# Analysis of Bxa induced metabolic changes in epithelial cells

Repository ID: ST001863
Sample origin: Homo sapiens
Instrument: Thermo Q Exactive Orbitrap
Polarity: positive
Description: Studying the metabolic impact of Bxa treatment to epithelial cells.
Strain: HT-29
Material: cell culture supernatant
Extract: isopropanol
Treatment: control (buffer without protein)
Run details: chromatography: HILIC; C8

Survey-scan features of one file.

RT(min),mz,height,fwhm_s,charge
2.69,177.044,1.5e5,27,-
2.69,202.086,7.7e4,10,1
2.70,127.050,3.4e4,21,-
2.71,259.189,7.8e4,8,1
2.71,220.111,4.9e4,7,-
2.72,220.109,2.5e4,5,-
2.74,237.170,7.1e4,18,-
2.75,363.194,7.4e4,18,1
2.75,485.194,5.8e4,29,-
2.76,319.139,9.7e4,26,-
2.76,242.100,1.7e5,6,-
2.76,177.043,1.5e5,4,-
2.76,222.124,2.7e4,12,-
2.77,309.127,5.0e4,28,-
2.77,150.058,2.2e4,17,-
2.78,325.122,1.3e5,17,1
2.79,307.111,6.5e4,18,1
2.80,484.191,2.1e5,30,-
2.81,220.111,7.9e4,13,-
2.81,323.096,2.4e4,22,-
2.82,192.052,1.3e5,13,-
2.82,246.114,1.2e5,26,1
2.82,90.055,7.9e4,9,-
2.82,245.118,2.4e4,22,-
2.82,317.139,1.9e5,26,-
2.84,179.041,1.6e5,2,-
2.84,220.128,3.5e4,2,-
2.85,220.124,1.5e5,11,-
2.86,184.097,1.3e5,8,-
2.86,90.055,1.1e5,2,-
2.86,221.115,4.1e4,2,-
2.86,179.041,1.6e5,1,-
2.87,461.211,2.9e4,5,1
2.88,447.215,1.4e5,5,1
2.88,446.219,3.2e4,5,-
2.88,340.118,2.9e4,14,1
2.88,469.197,2.6e4,4,1
2.88,177.043,1.9e5,9,-
2.88,184.097,1.4e5,5,-
2.88,90.055,1.0e5,3,-
2.88,324.092,8.9e4,22,-
2.89,221.118,3.1e4,3,-
2.93,221.116,3.7e4,9,-
2.96,222.124,2.9e4,6,-
2.98,179.128,4.3e4,19,-
3.02,220.113,2.4e4,2,-
3.04,195.088,2.0e4,86,-
3.05,113.034,2.5e4,11,-
3.05,419.553,2.0e4,32,-
3.05,208.064,1.9e4,14,-
3.06,238.107,2.1e4,12,-
3.06,177.044,1.7e5,17,-
3.08,321.091,3.1e4,6,1
3.09,364.552,2.9e4,10,-
3.10,203.081,1.1e5,14,-
3.10,100.076,4.9e4,22,-
3.14,128.071,4.4e4,20,-
3.15,223.154,1.2e5,21,-
3.16,146.081,2.1e5,19,-
3.16,192.052,1.1e5,2,-
3.16,203.081,1.1e5,7,-
3.16,159.051,8.1e4,3,-
3.18,192.052,1.1e5,4,-
3.18,266.104,7.9e4,10,1
3.18,160.076,6.1e4,3,-
3.18,285.098,2.1e4,31,-
3.19,159.051,1.1e5,3,-
3.20,196.170,1.9e5,10,-
3.20,160.076,8.0e4,1,-
3.25,160.076,1.3e5,3,-
3.28,192.052,1.3e5,2,-
3.30,188.958,2.0e4,20,-
3.32,149.931,3.1e4,21,-
3.33,203.081,1.1e5,10,-
3.33,137.046,1.2e5,2,-
3.33,124.087,1.1e5,9,-
3.35,165.112,4.0e4,19,-
3.36,176.078,5.6e4,21,-
3.36,159.051,1.4e5,18,-
3.36,147.931,3.5e4,18,-
3.37,196.170,1.9e5,4,-
3.37,116.045,4.3e4,21,-
3.38,158.027,6.7e4,39,-
3.38,268.101,2.4e4,48,-
3.39,124.087,1.0e5,2,-
3.39,211.071,4.4e4,18,-
3.41,246.114,4.2e4,1,-
3.41,209.153,2.0e4,16,-
3.41,654.332,2.0e4,2,-
3.43,211.189,7.4e4,3,-
3.43,153.041,1.2e5,4,-
3.44,203.081,1.0e5,3,-
3.45,335.106,4.2e4,23,-
3.45,603.067,3.7e4,34,-
3.45,192.052,1.5e5,13,-
3.45,247.093,4.7e4,19,1
3.49,115.050,3.7e4,16,-
3.50,250.988,1.4e5,79,-
3.50,548.504,4.5e4,50,-
3.51,192.052,1.3e5,1,-
